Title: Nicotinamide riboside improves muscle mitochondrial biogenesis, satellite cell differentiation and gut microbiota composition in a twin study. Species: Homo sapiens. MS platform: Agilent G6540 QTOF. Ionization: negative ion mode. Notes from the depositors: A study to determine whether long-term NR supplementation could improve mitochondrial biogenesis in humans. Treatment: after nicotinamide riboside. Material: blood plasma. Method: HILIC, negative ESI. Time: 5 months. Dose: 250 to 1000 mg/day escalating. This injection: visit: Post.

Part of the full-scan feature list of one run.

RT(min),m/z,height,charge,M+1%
7.19,324.990,1.0e3,-,-
7.20,601.000,7.5e2,-,-
7.22,432.996,8.9e2,-,-
7.22,632.991,7.6e2,-,-
7.22,405.001,7.5e2,-,-
7.23,390.999,9.1e2,-,-
7.23,548.998,8.8e2,-,-
7.23,386.991,7.8e2,-,-
7.23,619.003,7.7e2,-,-
7.24,534.996,7.9e2,-,-
7.24,540.990,7.4e2,-,-
7.25,418.995,8.3e2,-,-
7.25,446.995,7.9e2,-,-
7.25,582.997,7.9e2,-,-
7.26,326.990,1.1e3,-,-
7.26,344.986,8.9e2,-,-
7.26,536.998,8.2e2,-,-
7.27,358.998,1.0e3,-,-
7.27,440.999,8.4e2,-,-
7.28,307.000,7.6e2,-,-
7.28,544.987,7.5e2,-,-
7.29,482.999,9.6e2,-,-
7.29,787.002,7.7e2,-,-
7.29,388.998,7.6e2,-,-
7.29,556.995,7.6e2,-,-
7.30,394.992,8.7e2,-,-
7.30,580.995,8.2e2,-,-
7.30,624.997,8.1e2,-,-
7.30,342.985,7.8e2,-,-
7.31,308.997,1.0e3,-,-
7.31,500.999,8.7e2,-,-
7.31,697.006,8.0e2,-,-
7.31,346.996,7.7e2,-,-
7.32,468.993,1.0e3,-,-
7.32,350.994,9.3e2,-,-
7.32,406.995,8.6e2,-,-
7.32,472.994,8.5e2,-,-
7.32,529.001,7.5e2,-,-
7.33,466.997,8.9e2,-,-
7.33,434.992,8.2e2,-,-
7.34,358.994,1.0e3,-,-
7.34,376.987,9.6e2,-,-
7.34,454.998,8.5e2,-,-
7.35,244.988,1.0e3,-,-
7.35,488.994,7.5e2,-,-
7.36,322.996,8.4e2,-,-
7.36,484.999,8.3e2,-,-
7.37,324.991,9.9e2,-,-
7.37,574.995,7.6e2,-,-
7.38,540.992,8.5e2,-,-
7.39,602.995,7.5e2,-,-
7.40,390.997,9.4e2,-,-
7.40,572.994,7.5e2,-,-
7.41,374.991,1.1e3,-,-
7.42,579.006,7.9e2,-,-
7.42,296.997,7.8e2,-,-
7.43,422.999,7.5e2,-,-
7.43,618.999,7.5e2,-,-
7.43,456.993,7.5e2,-,-
7.43,306.995,7.5e2,-,-
7.44,586.997,7.4e2,-,-
7.47,440.996,9.8e2,-,-
7.47,300.994,8.0e2,-,-
7.48,420.992,7.8e2,-,-
7.48,262.994,7.8e2,-,-
7.49,408.994,1.1e3,-,-
7.49,490.994,8.3e2,-,-
7.49,336.992,8.0e2,-,-
7.49,467.002,7.8e2,-,-
7.49,1035.003,7.7e2,-,-
7.50,368.993,8.1e2,-,-
7.51,314.991,9.0e2,-,-
7.51,520.996,7.7e2,-,-
7.53,376.992,8.0e2,-,-
7.54,160.843,1.1e3,-,-
7.58,418.992,7.9e2,-,-
7.59,162.839,9.5e2,-,-
7.60,458.994,8.8e2,-,-
7.61,134.865,9.1e2,-,-
7.62,294.985,9.4e2,-,-
7.63,374.989,1.0e3,-,-
7.63,469.000,9.2e2,-,-
7.63,444.991,9.0e2,-,-
7.64,376.987,8.4e2,-,-
7.64,464.996,7.9e2,-,-
7.64,386.990,7.5e2,-,-
7.65,259.001,9.5e2,-,-
7.65,556.992,7.9e2,-,-
7.65,388.989,7.5e2,-,-
7.65,761.005,7.4e2,-,-
7.67,368.989,9.4e2,-,-
7.67,524.995,8.5e2,-,-
7.67,412.990,8.2e2,-,-
7.67,458.988,8.0e2,-,-
7.69,318.985,1.1e3,-,-
7.69,268.988,8.2e2,-,-
7.70,256.985,7.9e2,-,-
7.70,789.012,7.5e2,-,-
7.73,358.998,9.2e2,-,-
7.73,392.987,8.7e2,-,-
7.73,376.997,7.6e2,-,-
7.74,548.998,8.0e2,-,-
7.74,424.988,7.6e2,-,-
7.77,450.995,7.5e2,-,-
7.77,604.999,7.5e2,-,-
7.78,620.994,8.0e2,-,-
7.79,296.997,9.5e2,-,-
7.79,300.993,8.3e2,-,-
7.79,464.996,7.8e2,-,-
7.80,356.996,1.0e3,-,-
7.80,180.989,8.3e2,-,-
7.80,536.997,7.7e2,-,-
7.80,631.001,7.6e2,-,-
7.80,551.005,7.5e2,-,-
7.81,470.997,8.0e2,-,-
7.81,530.992,7.9e2,-,-
7.81,308.994,7.5e2,-,-
7.82,480.994,7.8e2,-,-
7.83,438.997,9.1e2,-,-
7.83,454.996,9.1e2,-,-
7.83,418.997,8.5e2,-,-
7.84,350.991,1.1e3,-,-
7.85,308.999,1.0e3,-,-
7.85,520.991,7.8e2,-,-
7.86,488.999,9.7e2,-,-
7.86,564.996,8.4e2,-,-
7.87,458.995,8.8e2,-,-
7.88,455.003,8.7e2,-,-
7.89,278.991,7.8e2,-,-
7.90,490.994,1.1e3,-,-
7.90,639.003,8.6e2,-,-
7.91,376.989,1.1e3,-,-
7.91,534.998,8.5e2,-,-
7.91,336.859,8.3e2,-,-
7.91,602.993,7.7e2,-,-
7.92,346.815,9.4e2,-,-
7.92,452.993,8.5e2,-,-
7.93,358.995,1.1e3,-,-
7.93,522.998,7.7e2,-,-
7.94,406.995,1.1e3,-,-
7.94,410.994,9.1e2,-,-
7.94,256.989,7.6e2,-,-
7.96,226.995,8.3e2,-,-
7.96,186.104,8.2e2,-,-
7.96,654.995,7.9e2,-,-
7.96,552.998,7.5e2,-,-
7.97,346.993,8.1e2,-,-
7.97,468.993,8.0e2,-,-
7.98,244.989,1.1e3,-,-
7.98,418.996,8.1e2,-,-
7.98,416.993,7.6e2,-,-
7.98,274.993,7.5e2,-,-
8.01,296.998,9.6e2,-,-
8.01,508.992,8.0e2,-,-
8.01,500.997,7.8e2,-,-
8.02,586.997,8.8e2,-,-
8.02,605.000,8.0e2,-,-
8.02,344.986,7.9e2,-,-
8.02,545.001,7.8e2,-,-
8.02,450.995,7.8e2,-,-
8.03,384.995,8.9e2,-,-
8.03,458.989,8.6e2,-,-
8.04,407.001,8.5e2,-,-
8.04,711.008,7.8e2,-,-
8.05,567.002,8.7e2,-,-
8.05,743.008,8.6e2,-,-
8.05,436.993,8.6e2,-,-
8.05,454.996,8.0e2,-,-
8.05,554.996,7.5e2,-,-
8.09,338.994,9.0e2,-,-
8.09,314.990,8.6e2,-,-
8.14,436.990,7.6e2,-,-
8.17,456.995,7.8e2,-,-
8.17,362.988,7.4e2,-,-
8.23,160.842,1.0e3,-,-
8.24,688.993,8.3e2,-,-
8.24,354.996,7.8e2,-,-
8.24,341.003,7.5e2,-,-
8.24,244.986,7.5e2,-,-
8.25,340.995,8.1e2,-,-
8.26,119.036,1.0e3,-,-
8.26,318.985,8.5e2,-,-
8.26,350.993,8.0e2,-,-
8.27,396.992,9.2e2,-,-
8.28,316.990,7.7e2,-,-
8.28,474.996,7.7e2,-,-
8.28,440.998,7.4e2,-,-
8.29,162.839,7.6e2,-,-
8.30,516.996,8.1e2,-,-
8.31,374.991,1.1e3,-,-
8.31,300.994,8.2e2,-,-
8.31,406.997,8.1e2,-,-
8.33,583.003,7.5e2,-,-
8.34,466.999,7.5e2,-,-
8.35,423.003,8.2e2,-,-
8.36,590.993,8.6e2,-,-
8.36,470.993,8.0e2,-,-
8.37,458.991,1.0e3,-,-
8.38,376.989,9.0e2,-,-
8.38,540.989,7.6e2,-,-
